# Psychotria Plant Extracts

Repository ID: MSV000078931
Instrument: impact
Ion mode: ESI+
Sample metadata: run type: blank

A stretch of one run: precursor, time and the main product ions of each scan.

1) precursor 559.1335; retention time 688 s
x <- c(107.9710, 174.9107, 177.1340, 220.1725, 258.0179, 263.0874, 278.0838, 301.2130, 302.2066, 308.8966, 379.2635, 405.9100, 411.2970, 473.1356, 473.2654, 556.1459, 559.1398)
RelativeIntensity <- c(35, 28, 31, 26, 36, 29, 37, 100, 22, 12, 35, 19, 27, 27, 19, 38, 25)

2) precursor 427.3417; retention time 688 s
x <- c(129.8803, 203.0279, 215.9579, 226.9472, 269.3058, 301.2075, 309.6772, 311.2764, 335.1421, 351.2239, 361.1279, 427.3390)
RelativeIntensity <- c(14, 16, 2, 16, 10, 5, 13, 12, 18, 14, 8, 100)

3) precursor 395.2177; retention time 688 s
x <- c(100.9580, 116.9694, 127.9775, 143.0096, 156.9828, 158.9966, 164.9847, 169.0021, 170.0126, 170.9976, 174.9937, 175.0950, 191.0056, 197.0631, 199.0040, 203.0166, 206.8802, 329.2474, 331.2041)
RelativeIntensity <- c(32, 41, 22, 64, 52, 38, 42, 22, 34, 100, 49, 8, 51, 10, 32, 52, 15, 38, 37)

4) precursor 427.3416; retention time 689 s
x <- c(199.8921, 202.9002, 208.7939, 215.8993, 311.2850, 353.1884, 361.2383, 374.1526, 381.3126, 414.2283, 424.2326, 425.2047, 427.3375)
RelativeIntensity <- c(16, 8, 8, 13, 15, 6, 13, 15, 8, 7, 11, 9, 100)

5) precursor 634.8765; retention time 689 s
x <- c(125.0359, 158.9650, 212.9151, 214.1540, 226.8867, 226.9575, 227.9508, 249.1030, 293.9220, 294.7791, 298.1993, 301.2107, 352.3137, 360.8487, 360.8828, 363.7961, 463.1962, 525.1108, 565.1276, 575.3841, 631.3613, 633.3132)
RelativeIntensity <- c(8, 44, 36, 36, 56, 100, 43, 29, 62, 40, 33, 24, 49, 26, 42, 49, 40, 41, 41, 37, 9, 39)

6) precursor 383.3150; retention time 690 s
x <- c(167.0002, 279.1003, 297.7683, 341.6812, 343.6523, 377.7031, 383.3152)
RelativeIntensity <- c(62, 32, 6, 24, 62, 29, 100)

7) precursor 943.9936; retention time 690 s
x <- c(129.9801, 158.9665, 175.9388, 200.9502, 226.9524, 301.2091, 308.8932, 336.9225, 341.0854, 379.9072, 383.3053, 426.1618, 427.1478, 430.9329, 453.1638, 515.8934, 532.4802, 562.3682, 772.0861, 861.3596, 940.6532, 943.9841)
RelativeIntensity <- c(38, 32, 49, 45, 100, 33, 37, 35, 52, 36, 51, 52, 35, 40, 46, 45, 45, 57, 38, 36, 33, 44)

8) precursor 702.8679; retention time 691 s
x <- c(158.9640, 185.0345, 201.1182, 213.0198, 226.9508, 227.9539, 265.9619, 292.9233, 362.9345, 387.2432, 391.2878, 405.3047, 419.2702, 425.1721, 436.9654, 522.8377, 576.5452, 588.8394, 590.7534, 684.0370, 699.4791)
RelativeIntensity <- c(40, 36, 29, 17, 100, 35, 24, 39, 28, 30, 33, 32, 31, 29, 28, 36, 18, 28, 5, 36, 29)

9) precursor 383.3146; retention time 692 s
x <- c(198.2102, 209.2328, 254.2528, 301.1797, 383.3173)
RelativeIntensity <- c(42, 5, 42, 32, 100)

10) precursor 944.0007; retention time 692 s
x <- c(108.9452, 131.1262, 200.8021, 200.9601, 226.9539, 265.9625, 281.9404, 401.9338, 432.9307, 438.1768, 488.7917, 518.8450, 543.0162, 546.7701, 546.9144, 558.2317, 647.4211, 666.5659, 754.7582, 769.8698, 790.6731, 922.0967)
RelativeIntensity <- c(34, 34, 44, 33, 100, 40, 32, 38, 40, 37, 31, 31, 38, 33, 32, 37, 41, 39, 35, 40, 43, 46)

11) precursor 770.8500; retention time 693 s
x <- c(115.0700, 132.9857, 133.8501, 158.9669, 194.9954, 209.0184, 226.9501, 226.9933, 291.8819, 301.2247, 310.8341, 320.8596, 362.9294, 381.1807, 399.2173, 404.8761, 430.8875, 471.2758, 485.0939, 496.8199, 683.3552, 755.7320)
RelativeIntensity <- c(22, 21, 20, 29, 25, 21, 100, 41, 20, 24, 24, 29, 49, 23, 26, 21, 20, 22, 23, 31, 20, 23)

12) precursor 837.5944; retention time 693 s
x <- c(158.9667, 173.1280, 226.9469, 242.9191, 294.9399, 301.2075, 308.8652, 320.8581, 422.8934, 430.9164, 432.9018, 434.8752, 456.8318, 480.7900, 495.2994, 502.8849, 520.8190, 570.1306, 662.7536, 667.7999, 675.9561, 782.4122)
RelativeIntensity <- c(53, 45, 100, 45, 49, 43, 47, 39, 55, 39, 41, 40, 40, 33, 34, 37, 36, 32, 32, 47, 34, 32)

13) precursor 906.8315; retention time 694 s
x <- c(158.9592, 226.9563, 242.8478, 264.1862, 290.9340, 341.0818, 359.8817, 362.9131, 401.2081, 406.8890, 498.1960, 498.8226, 499.8945, 519.6841, 566.8909, 587.5505, 592.5834, 678.0845, 692.8467, 837.6115, 838.6058, 872.0991)
RelativeIntensity <- c(30, 100, 24, 29, 22, 22, 24, 59, 31, 20, 24, 27, 21, 23, 24, 19, 19, 20, 27, 18, 49, 21)

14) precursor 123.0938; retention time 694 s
x <- c(106.0634, 107.0725, 108.8517, 120.0940, 123.0918)
RelativeIntensity <- c(39, 100, 14, 41, 50)

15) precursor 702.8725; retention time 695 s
x <- c(132.9927, 158.9624, 158.9686, 158.9776, 177.1130, 226.9499, 228.0172, 231.0930, 255.0280, 284.9060, 289.8150, 294.9436, 311.1994, 320.8476, 345.9142, 361.8481, 394.8235, 422.2514, 466.7977, 622.3975, 642.4829, 664.9592)
RelativeIntensity <- c(26, 25, 26, 65, 30, 100, 23, 24, 27, 33, 35, 24, 28, 22, 24, 24, 24, 23, 24, 35, 26, 27)

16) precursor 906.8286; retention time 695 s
x <- c(132.9996, 158.9655, 226.9473, 244.0031, 265.9653, 291.8923, 292.9644, 293.8713, 349.8045, 362.9247, 363.9100, 382.7836, 430.9185, 525.8826, 565.1757, 575.1224, 618.7533, 678.3857, 702.8526, 729.0314, 744.0474, 904.0198)
RelativeIntensity <- c(16, 27, 100, 26, 23, 23, 18, 26, 18, 20, 19, 23, 26, 20, 22, 16, 18, 17, 17, 20, 30, 28)

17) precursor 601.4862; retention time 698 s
x <- c(145.9065, 158.9655, 164.9886, 178.9960, 180.0012, 180.9691, 194.9929, 197.0185, 198.0031, 198.9806, 205.0095, 210.9847, 212.9763, 214.9821, 226.9695, 228.9923, 260.9130, 265.0767, 284.0936, 327.2463, 362.9354, 599.4008)
RelativeIntensity <- c(37, 29, 30, 50, 31, 29, 100, 35, 38, 31, 32, 29, 32, 51, 31, 85, 32, 32, 32, 32, 30, 31)

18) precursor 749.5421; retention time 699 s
x <- c(149.0242, 150.9767, 226.9472, 265.9684, 303.2975, 320.8652, 324.0855, 338.8983, 340.9128, 357.1383, 369.1955, 412.8485, 495.7469, 524.8421, 612.8016, 681.8058, 693.9684, 706.7675, 727.5807, 745.5243, 747.7812, 749.5339)
RelativeIntensity <- c(19, 14, 16, 30, 31, 23, 21, 21, 20, 20, 27, 18, 19, 21, 18, 14, 20, 23, 15, 20, 19, 100)

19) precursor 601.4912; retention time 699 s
x <- c(158.9588, 164.9804, 167.0723, 179.0062, 180.0038, 180.9867, 182.9988, 194.9886, 195.0094, 196.0028, 196.9736, 197.0052, 198.0058, 199.0033, 214.9880, 221.0061, 228.9949, 240.9163, 250.0811, 279.0971, 443.0650, 598.4117)
RelativeIntensity <- c(38, 86, 41, 96, 38, 79, 51, 42, 38, 55, 100, 44, 37, 57, 39, 47, 51, 37, 44, 42, 48, 54)

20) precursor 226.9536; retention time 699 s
x <- c(134.9692, 137.8540, 181.0922, 183.0823, 195.0983, 197.1172, 207.1007, 208.0929, 210.1248)
RelativeIntensity <- c(47, 51, 52, 32, 40, 100, 36, 32, 51)

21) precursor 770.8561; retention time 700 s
x <- c(129.9892, 158.9651, 172.1186, 226.9497, 227.9510, 232.8267, 270.9676, 280.9021, 283.1750, 303.2212, 362.9011, 362.9289, 395.0923, 472.7980, 520.7328, 539.0953, 626.3956, 639.2327, 699.1477, 719.7050, 759.6712, 768.5287)
RelativeIntensity <- c(63, 28, 25, 100, 20, 30, 15, 34, 30, 29, 20, 55, 22, 20, 14, 20, 20, 16, 18, 21, 20, 20)

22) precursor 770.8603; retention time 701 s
x <- c(112.9704, 118.0958, 158.9616, 226.9504, 242.9410, 289.9572, 291.8990, 294.1032, 301.2007, 303.8455, 324.0247, 362.9240, 370.9032, 414.2976, 414.7839, 434.8962, 459.7165, 495.8224, 531.3553, 653.7922, 705.4720, 755.8035)
RelativeIntensity <- c(18, 23, 21, 40, 21, 18, 25, 29, 20, 20, 33, 100, 23, 24, 20, 21, 20, 30, 28, 23, 18, 20)

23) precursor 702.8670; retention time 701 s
x <- c(107.9566, 129.9870, 158.9608, 226.9491, 260.9066, 291.8956, 320.8261, 340.9019, 343.1398, 351.0153, 352.9009, 369.1995, 485.6905, 490.2321, 492.7825, 496.0263, 613.5904, 676.4637, 678.7485, 694.6556, 699.4714, 699.9797)
RelativeIntensity <- c(23, 25, 22, 100, 19, 15, 23, 17, 20, 16, 16, 15, 13, 16, 14, 19, 14, 15, 19, 15, 16, 19)

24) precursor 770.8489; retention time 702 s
x <- c(117.0922, 134.9508, 172.1158, 174.9371, 226.8855, 226.9533, 227.9630, 256.9609, 258.9524, 265.0766, 300.1481, 305.1617, 323.1833, 339.2612, 417.2561, 424.8605, 430.9110, 435.3279, 599.9904, 681.5513, 700.9277, 767.4975)
RelativeIntensity <- c(28, 18, 22, 31, 23, 100, 27, 29, 19, 21, 20, 25, 29, 22, 22, 19, 22, 18, 19, 23, 27, 23)

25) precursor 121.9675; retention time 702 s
x <- c(103.9536, 106.0648, 107.0724)
RelativeIntensity <- c(21, 60, 100)

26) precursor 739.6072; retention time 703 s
x <- c(108.1282, 124.1251, 158.9639, 160.9680, 187.0895, 192.9768, 222.1288, 226.9542, 252.8867, 270.9838, 293.0900, 322.8002, 337.2658, 356.9049, 376.3348, 381.1610, 381.2976, 382.2942, 383.2972, 497.1523, 533.8442, 736.5615)
RelativeIntensity <- c(31, 24, 19, 18, 22, 16, 21, 23, 18, 18, 19, 16, 20, 16, 20, 16, 100, 38, 16, 18, 20, 17)

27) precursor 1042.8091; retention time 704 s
x <- c(171.0990, 182.1462, 226.9489, 227.9568, 265.9779, 267.8900, 341.3021, 362.9210, 363.9290, 382.2809, 405.7894, 430.9060, 464.8725, 542.2139, 563.8177, 565.8801, 573.1662, 581.1273, 633.7189, 634.8367, 716.8187, 970.7451)
RelativeIntensity <- c(26, 26, 100, 33, 22, 26, 23, 40, 22, 22, 28, 49, 23, 25, 25, 26, 30, 25, 27, 30, 23, 30)

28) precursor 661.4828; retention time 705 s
x <- c(158.9690, 164.7930, 184.8910, 198.1117, 226.9419, 243.7356, 253.8817, 288.9141, 336.9225, 415.1810, 426.2151, 435.8053, 436.1128, 532.3831, 577.8409, 599.2785, 606.9279, 617.8866, 626.5797, 650.8434, 659.7032, 661.4873)
RelativeIntensity <- c(26, 25, 25, 23, 32, 24, 26, 30, 21, 19, 23, 26, 36, 29, 27, 15, 33, 28, 23, 28, 19, 100)

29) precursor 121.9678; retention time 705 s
x <- c(106.0661, 107.0744)
RelativeIntensity <- c(100, 64)

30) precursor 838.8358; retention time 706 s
x <- c(158.9651, 162.9409, 170.8468, 181.9477, 226.9510, 227.9571, 294.9462, 318.1048, 341.0934, 359.1763, 362.9202, 388.8666, 389.8759, 393.3537, 430.9117, 432.8565, 461.9169, 498.8979, 705.7523, 742.2947, 766.9739, 837.1292)
RelativeIntensity <- c(33, 17, 18, 17, 100, 17, 26, 19, 18, 19, 34, 20, 24, 16, 21, 16, 21, 18, 19, 18, 25, 22)
